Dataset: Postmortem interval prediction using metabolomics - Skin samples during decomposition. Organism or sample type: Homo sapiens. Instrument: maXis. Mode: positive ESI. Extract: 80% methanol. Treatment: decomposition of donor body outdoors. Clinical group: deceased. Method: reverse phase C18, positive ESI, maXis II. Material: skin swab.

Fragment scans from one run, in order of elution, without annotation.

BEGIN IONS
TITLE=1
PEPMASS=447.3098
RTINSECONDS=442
145.1032 32
173.0706 15
208.1213 16
237.1574 16
251.1747 16
265.1985 17
289.2612 28
315.2365 28
356.2839 17
386.3081 18
409.3305 24
411.3834 21
420.3599 16
427.3539 32
445.1519 16
445.2339 100
445.3188 28
445.3474 26
END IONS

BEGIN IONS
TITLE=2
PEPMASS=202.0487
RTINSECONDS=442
201.1270 12
202.0495 100
END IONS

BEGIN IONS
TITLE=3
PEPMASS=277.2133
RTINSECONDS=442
177.1183 8
183.1012 6
191.1425 9
193.0488 6
217.0862 6
233.2109 6
234.9916 6
274.8339 4
277.2107 100
END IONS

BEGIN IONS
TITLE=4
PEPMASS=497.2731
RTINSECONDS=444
121.1048 8
247.1588 10
259.2092 7
262.2218 7
267.8874 7
269.0738 7
277.1870 10
277.2225 12
295.2263 8
329.0938 11
337.0804 7
377.2593 7
437.3509 10
441.2300 13
441.3672 7
495.2602 25
495.3154 7
497.2673 100
END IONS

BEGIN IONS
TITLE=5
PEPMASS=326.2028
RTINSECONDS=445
109.1018 100
125.1008 63
181.1586 44
184.9628 18
209.1273 57
215.1604 49
249.2658 65
253.1135 73
255.2181 53
265.1543 56
269.1332 82
285.2675 51
291.2130 63
307.2520 52
END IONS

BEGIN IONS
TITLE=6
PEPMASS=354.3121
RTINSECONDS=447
97.1020 25
99.0857 31
107.0654 39
111.1214 39
117.0562 28
209.1378 35
209.1925 20
222.0375 24
227.1311 36
237.2085 29
281.2044 25
301.2160 48
313.1937 21
313.2773 19
317.1640 29
331.2982 100
335.1834 19
349.3170 30
END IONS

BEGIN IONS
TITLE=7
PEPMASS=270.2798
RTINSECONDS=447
85.1045 17
97.0704 18
97.1026 36
111.0773 26
115.0755 19
121.1056 17
124.0858 24
125.1056 22
140.0459 19
146.1089 28
149.1038 27
152.1182 19
156.0319 22
157.1118 32
233.2015 22
241.2098 22
252.2328 28
270.2829 100
END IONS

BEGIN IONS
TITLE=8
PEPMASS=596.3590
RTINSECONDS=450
167.1071 12
179.0667 10
180.9865 74
216.9866 19
234.9999 27
244.9791 19
262.9963 100
264.0003 20
275.0650 23
319.0567 23
393.1171 15
449.1905 23
505.2239 18
579.3210 92
580.3165 14
580.3481 15
581.3497 11
593.3555 12
END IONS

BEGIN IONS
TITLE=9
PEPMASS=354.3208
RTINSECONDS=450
95.0172 29
104.9622 22
109.1021 69
222.0539 72
240.0656 71
259.8555 80
296.2056 36
314.2810 57
319.3126 58
331.2055 43
331.2906 66
331.3129 64
335.2871 100
336.1645 44
337.2629 52
340.0605 58
END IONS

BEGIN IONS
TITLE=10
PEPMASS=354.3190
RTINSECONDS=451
109.0880 24
167.1195 15
202.1462 11
211.2695 7
222.0222 21
266.2822 22
267.2326 28
290.2514 14
300.2789 17
310.3080 18
313.2897 28
314.2529 16
331.3069 100
335.2625 14
335.3208 32
352.1662 13
352.2107 16
354.3181 52
END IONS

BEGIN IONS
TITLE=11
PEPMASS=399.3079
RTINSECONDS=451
95.0868 15
101.0578 17
113.0579 15
118.0024 13
121.1066 15
169.1012 19
191.1763 13
201.1278 19
217.1899 17
321.2872 12
339.1022 13
381.2465 19
381.2950 14
383.2039 14
383.3129 12
397.3043 19
397.3937 12
399.3048 100
END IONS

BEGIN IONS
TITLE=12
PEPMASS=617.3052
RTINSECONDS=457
106.0767 4
175.1586 5
203.0573 5
259.0310 11
269.1387 11
275.0377 6
287.0965 5
315.0967 17
317.1788 5
329.1966 4
331.0970 5
333.2353 4
389.1489 11
543.2372 4
615.3217 6
615.3549 10
615.4177 22
617.3069 100
END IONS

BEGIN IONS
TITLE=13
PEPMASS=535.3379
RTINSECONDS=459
123.1190 48
157.0863 34
167.0475 32
211.0983 33
227.1249 53
234.1281 34
243.0813 28
247.1484 37
249.1132 31
252.2492 28
355.0743 32
393.2274 66
493.3244 48
495.3402 64
532.3674 41
533.2829 42
533.3202 33
533.3652 100
END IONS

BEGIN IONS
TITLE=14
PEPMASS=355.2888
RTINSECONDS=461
96.0917 14
97.1007 13
135.1203 12
139.1460 13
141.1261 13
175.1522 12
199.1407 11
243.0876 12
249.2173 12
267.2007 12
276.1191 13
313.2964 18
319.2846 27
321.2269 11
331.2814 14
331.3058 14
339.2622 16
355.2896 100
END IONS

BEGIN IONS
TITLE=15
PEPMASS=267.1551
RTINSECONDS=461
205.1874 8
251.2143 9
267.1590 100
END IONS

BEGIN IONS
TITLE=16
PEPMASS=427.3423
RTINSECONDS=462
127.1227 5
161.1310 14
203.1920 4
205.1993 5
251.1702 9
253.2000 5
269.1802 4
303.2978 4
304.2878 4
313.1488 4
321.2073 4
357.3189 6
383.3401 4
398.2968 4
407.3512 9
411.3617 6
425.3434 5
427.3382 100
END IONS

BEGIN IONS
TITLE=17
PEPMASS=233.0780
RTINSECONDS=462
233.0788 100
233.1264 9
233.1881 11
233.2242 12
END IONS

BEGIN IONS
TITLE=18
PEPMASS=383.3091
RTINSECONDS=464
97.0670 25
98.0657 23
127.0759 48
139.1392 19
151.0767 16
176.9821 23
191.0055 17
203.1674 32
258.1759 17
270.0758 25
296.3420 26
325.1347 19
338.3400 42
339.2174 22
365.2413 24
366.3773 18
381.2607 27
383.3112 100
END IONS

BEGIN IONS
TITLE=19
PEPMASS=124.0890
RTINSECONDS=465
124.0520 12
124.0883 100
124.2258 4
END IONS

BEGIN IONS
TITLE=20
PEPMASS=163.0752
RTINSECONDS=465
95.0476 14
163.0763 100
END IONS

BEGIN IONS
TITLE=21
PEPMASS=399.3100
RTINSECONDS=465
97.0632 100
97.0985 42
101.0608 32
109.1057 28
115.0766 56
125.0655 50
143.0706 28
145.1064 49
191.1770 43
239.1985 36
261.2342 30
268.1032 44
314.2158 35
322.3279 38
327.2943 29
355.2437 31
381.3245 51
397.2353 42
END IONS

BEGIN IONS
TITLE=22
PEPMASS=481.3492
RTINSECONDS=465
100.0528 4
109.0662 5
111.1244 6
173.0943 4
189.0965 5
191.1759 8
207.1795 5
219.1774 3
233.0679 4
239.2399 4
367.1726 3
406.2297 5
423.3175 6
423.3670 9
463.3206 5
479.3293 14
479.3764 7
481.3497 100
END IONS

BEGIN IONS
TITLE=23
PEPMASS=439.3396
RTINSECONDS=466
93.0611 10
125.0601 9
127.0319 13
127.1445 11
129.0804 8
157.0383 12
173.1401 9
179.1100 9
191.1770 8
224.1816 9
229.1565 11
279.2526 11
284.2664 9
311.2725 13
324.2632 11
402.2650 8
423.3590 10
437.3247 100
END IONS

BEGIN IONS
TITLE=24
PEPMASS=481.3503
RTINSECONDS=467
107.0798 15
109.0596 11
111.0776 14
125.0952 24
155.1088 15
159.1008 12
189.1121 16
193.1637 20
195.0484 13
215.1867 12
227.1414 14
239.2178 13
275.0644 13
343.2886 11
460.4167 12
479.2944 12
479.3318 18
481.3570 100
END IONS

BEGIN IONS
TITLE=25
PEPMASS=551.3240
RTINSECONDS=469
141.1683 5
193.1149 5
211.8996 4
267.1465 5
295.1677 5
297.2845 5
313.2721 9
363.3234 5
377.1737 6
431.9279 5
449.2297 6
511.2411 5
548.3724 5
549.2737 8
549.3033 12
549.3314 10
549.3788 22
551.3207 100
END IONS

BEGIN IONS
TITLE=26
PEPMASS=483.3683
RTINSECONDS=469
81.0704 17
95.0441 18
97.1096 16
109.0671 14
129.0556 16
165.0630 17
181.0522 13
181.1166 16
217.1643 14
239.2442 13
265.2516 13
327.2398 14
445.2955 22
463.3438 14
465.3498 14
481.3489 100
481.4502 13
483.3664 61
END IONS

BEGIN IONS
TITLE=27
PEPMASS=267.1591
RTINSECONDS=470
99.0282 12
171.0760 12
174.1080 10
204.1444 6
265.1236 14
265.2324 10
265.2527 7
267.1555 100
END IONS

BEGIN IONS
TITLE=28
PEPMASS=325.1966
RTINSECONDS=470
113.0622 7
143.1015 8
171.1006 6
191.1702 6
197.1214 5
246.2347 6
261.1745 8
265.1299 5
265.2439 10
283.2581 10
307.1412 6
308.2306 6
325.2012 100
END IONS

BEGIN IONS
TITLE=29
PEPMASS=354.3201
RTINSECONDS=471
81.0689 29
95.0867 23
103.0783 26
127.0437 30
129.0887 34
181.1739 29
197.1593 24
221.1936 25
236.2379 32
293.1865 29
297.2650 41
331.3064 100
332.3127 64
335.3180 29
336.3268 38
349.2889 25
352.3118 33
354.3249 38
END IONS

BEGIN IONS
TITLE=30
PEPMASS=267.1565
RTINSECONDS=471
208.0957 17
209.1244 14
224.1738 8
249.1345 13
267.1538 100
END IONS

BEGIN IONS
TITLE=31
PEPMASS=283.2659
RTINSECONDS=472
105.0646 84
152.0602 75
173.1265 47
195.1307 100
225.1105 63
241.2057 59
247.2384 28
248.2491 17
250.0841 86
END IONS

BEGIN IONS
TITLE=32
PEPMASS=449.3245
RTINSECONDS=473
167.0558 7
173.1357 5
179.1441 6
193.0933 6
215.1818 6
221.1580 6
247.1790 5
255.2128 6
262.1269 5
270.1593 6
283.2585 6
429.3929 5
431.3715 7
434.3799 5
445.6601 4
447.2303 6
447.3375 11
449.3230 100
END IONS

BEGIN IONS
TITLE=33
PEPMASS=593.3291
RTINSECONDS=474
93.0734 4
113.1003 6
185.0662 5
225.1385 4
249.1487 5
263.1717 5
291.2165 6
299.2589 6
367.2985 5
389.3306 5
417.2702 5
463.1700 8
537.2609 9
576.4843 4
590.4391 4
591.3178 9
591.3904 11
593.3297 100
END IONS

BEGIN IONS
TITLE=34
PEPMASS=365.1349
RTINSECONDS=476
81.0667 2
105.0549 1
105.0713 1
113.1260 1
125.1385 2
133.1031 2
145.1075 1
147.1193 2
149.9117 1
159.1156 5
161.1363 1
201.1543 1
213.1682 2
247.1084 2
261.2581 2
271.2054 1
287.2669 2
365.1339 100
END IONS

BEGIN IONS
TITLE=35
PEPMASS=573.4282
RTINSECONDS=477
90.9985 23
119.0832 34
183.1038 23
190.9955 33
198.1988 37
217.1487 28
255.0173 29
269.1423 24
313.2647 27
337.1062 46
365.1476 26
369.1529 44
413.3686 29
436.3363 33
441.2210 27
570.4127 24
571.2726 37
571.3907 100
END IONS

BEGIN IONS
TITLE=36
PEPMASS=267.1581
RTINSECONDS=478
82.9502 83
95.0853 69
129.0508 100
135.1123 78
163.1543 78
209.1860 67
248.2381 45
249.0998 91
249.1483 87
END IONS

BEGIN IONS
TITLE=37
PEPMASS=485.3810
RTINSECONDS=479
90.0624 4
97.0396 7
169.1217 7
186.1279 4
193.1222 4
199.1237 5
209.1182 7
240.2290 4
245.1653 4
320.2199 4
327.7892 5
328.2657 4
444.2995 4
449.3414 4
465.3359 5
466.3831 5
483.3758 5
485.3830 100
END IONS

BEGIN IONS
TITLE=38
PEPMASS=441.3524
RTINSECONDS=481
95.0804 6
99.0779 7
109.1429 6
155.1159 8
173.1315 7
189.1630 8
199.0057 8
204.1434 8
232.1997 6
237.1830 11
265.1391 6
313.0967 6
367.8157 6
421.3170 8
425.3283 13
439.2839 10
439.3524 11
441.3514 100
END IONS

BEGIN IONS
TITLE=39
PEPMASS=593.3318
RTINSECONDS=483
135.1282 58
153.1047 59
173.0514 62
189.1064 63
195.0794 50
198.1124 63
207.1021 61
231.1447 50
238.0125 59
279.2130 67
291.1837 93
294.1437 56
318.1791 50
321.2355 65
326.1514 72
551.3591 100
590.3721 76
591.4315 71
END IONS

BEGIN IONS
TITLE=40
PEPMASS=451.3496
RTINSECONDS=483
95.0659 13
163.1540 15
177.1631 19
185.1345 13
187.1512 18
189.1669 34
201.1597 34
203.1787 31
204.1900 20
205.1857 14
215.1890 12
242.2045 12
315.2360 12
391.2163 12
391.3345 31
392.3539 11
449.3269 30
451.3478 100
END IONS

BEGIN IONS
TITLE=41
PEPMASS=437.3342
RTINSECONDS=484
107.0918 41
111.1198 38
141.1337 42
161.0959 55
165.0447 42
165.0690 49
171.1151 45
173.1366 100
187.1428 75
199.1125 45
215.1647 43
229.1193 52
235.1282 39
299.1644 46
328.7662 45
419.3138 47
435.3291 42
435.3766 58
END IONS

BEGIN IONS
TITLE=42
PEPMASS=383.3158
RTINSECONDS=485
98.1029 8
109.1035 21
111.0426 12
127.1113 14
175.0627 9
207.1486 10
240.2348 9
255.2385 9
311.1480 10
314.2687 11
323.0787 11
364.3388 14
365.3299 19
367.1078 15
367.2257 9
381.1371 17
381.2553 8
383.3179 100
END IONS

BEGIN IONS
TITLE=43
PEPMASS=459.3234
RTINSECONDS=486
95.0885 3
121.0953 3
139.0653 3
151.1380 2
175.1454 2
204.1531 2
221.1501 3
245.2041 2
281.1763 2
287.1997 4
302.2023 3
303.2299 2
421.3634 2
439.3585 10
440.3517 2
457.2922 3
457.3658 9
459.3225 100
END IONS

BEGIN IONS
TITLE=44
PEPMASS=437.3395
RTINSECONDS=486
97.0606 4
141.1305 3
172.1202 4
173.1323 4
189.1798 3
247.1994 4
259.2039 3
265.8150 3
269.2189 3
270.2509 3
338.2689 3
413.2948 3
417.3327 4
419.3542 7
420.2841 4
420.3495 4
435.3012 5
437.3394 100
END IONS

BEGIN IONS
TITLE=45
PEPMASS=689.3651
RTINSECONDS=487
117.0895 49
118.0831 12
164.9908 11
195.1132 12
197.0119 13
215.0100 15
244.1670 12
251.1888 14
279.1561 11
435.2376 11
447.3011 18
479.2557 18
497.2823 21
598.3632 14
680.5031 13
687.4459 27
687.5188 11
689.3725 100
END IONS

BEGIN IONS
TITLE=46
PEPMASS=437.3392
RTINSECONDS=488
95.0868 12
109.1061 10
182.1420 7
197.1283 6
231.1268 7
263.1855 10
265.2563 7
273.1872 7
280.2156 10
339.2453 11
380.3166 7
395.2791 7
399.3157 7
399.3510 9
417.3977 9
421.4042 11
435.3267 9
437.3392 100
END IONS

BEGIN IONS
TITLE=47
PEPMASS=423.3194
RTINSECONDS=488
121.1031 13
151.0779 27
180.9737 20
214.1716 17
215.1785 26
253.1572 14
293.1012 13
293.2869 15
341.2810 15
349.1609 12
352.2621 16
365.3172 12
367.1872 11
367.3324 13
375.2829 15
383.3275 11
421.3424 39
423.3156 100
END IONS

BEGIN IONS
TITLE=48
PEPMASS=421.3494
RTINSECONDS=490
97.1003 52
136.1245 50
164.1476 69
179.1779 70
180.9942 59
187.1505 44
189.1604 55
203.1856 74
218.2018 52
229.1856 65
235.2332 52
258.1030 44
269.2282 100
379.2389 47
395.2325 63
401.3487 57
419.2357 75
419.3084 71
END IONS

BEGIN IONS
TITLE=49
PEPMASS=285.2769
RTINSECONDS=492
85.0602 12
89.0624 11
121.0777 11
125.0774 12
140.1198 13
201.1681 14
228.8659 9
229.2076 7
285.2740 100
END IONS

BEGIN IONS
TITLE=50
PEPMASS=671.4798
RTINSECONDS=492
189.1051 39
193.1328 23
227.1299 89
271.1229 41
313.2542 44
341.0934 23
397.2258 100
398.2307 45
415.2218 83
416.2198 25
423.3528 27
464.8090 23
483.3678 100
484.3765 32
538.3928 22
635.3964 24
653.4578 35
669.5464 28
END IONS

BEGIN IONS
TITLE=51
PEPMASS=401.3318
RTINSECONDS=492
109.1011 52
123.1267 22
145.1061 51
147.1138 31
171.0801 23
175.1153 24
187.1490 43
201.1085 24
229.1607 30
231.1967 25
256.2069 23
381.3370 33
382.3548 30
383.2902 22
399.2334 22
399.3118 100
399.3545 25
399.3961 51
END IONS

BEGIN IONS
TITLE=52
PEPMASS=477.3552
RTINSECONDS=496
129.0928 7
173.1347 6
195.1047 9
221.1104 9
295.1960 7
303.2239 3
305.2574 6
311.3077 7
339.3073 8
375.2773 6
442.3916 4
457.3738 5
459.1611 4
463.3903 4
475.3192 7
475.3563 6
477.3588 100
END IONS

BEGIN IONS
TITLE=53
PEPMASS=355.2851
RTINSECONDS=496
95.0919 45
99.1164 35
127.0665 67
141.1062 49
154.1217 62
175.1543 57
179.1062 47
201.1204 56
250.1648 20
286.2509 29
299.2571 35
299.2690 53
300.2538 81
319.3154 62
329.2865 36
331.2990 100
353.2253 35
353.3274 33
END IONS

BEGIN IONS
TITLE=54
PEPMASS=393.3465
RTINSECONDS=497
83.0866 42
97.1039 57
111.1127 47
113.1335 42
135.1020 70
147.1166 45
155.0829 45
157.1062 66
184.1168 47
187.1506 60
193.1820 55
253.1871 87
254.1973 48
275.2665 47
293.1901 47
309.2589 100
373.2835 55
391.2004 47
END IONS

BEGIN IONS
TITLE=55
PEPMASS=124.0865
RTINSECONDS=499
124.0877 100
124.4794 4
END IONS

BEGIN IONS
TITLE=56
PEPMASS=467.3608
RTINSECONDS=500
109.1045 48
177.1089 49
201.1152 48
241.1661 46
250.2184 43
253.2205 50
267.0714 62
271.1962 43
333.2470 40
409.3203 38
435.2350 47
447.2323 60
447.3062 38
449.3157 47
450.3372 37
451.4277 26
464.2413 50
465.3518 100
END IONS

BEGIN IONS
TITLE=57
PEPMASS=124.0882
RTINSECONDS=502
123.0823 10
123.1227 11
124.0301 12
124.0869 100
END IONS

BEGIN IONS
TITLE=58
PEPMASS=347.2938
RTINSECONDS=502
186.9351 17
219.2191 16
223.1994 17
306.2094 9
347.2919 100
END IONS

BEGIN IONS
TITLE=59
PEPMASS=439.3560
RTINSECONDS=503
95.0473 41
97.0693 26
101.0568 19
109.0951 36
123.0890 22
135.0840 19
141.1326 20
165.1158 21
191.1804 19
193.1529 20
211.1531 30
299.1723 20
421.3534 19
422.3079 24
423.3428 39
437.2556 20
437.3498 42
439.3499 100
END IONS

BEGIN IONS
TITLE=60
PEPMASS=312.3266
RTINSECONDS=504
161.1358 11
173.1030 23
173.1398 16
197.1325 12
201.1690 22
211.1588 13
242.2529 20
293.1977 13
293.2737 13
312.3269 100
END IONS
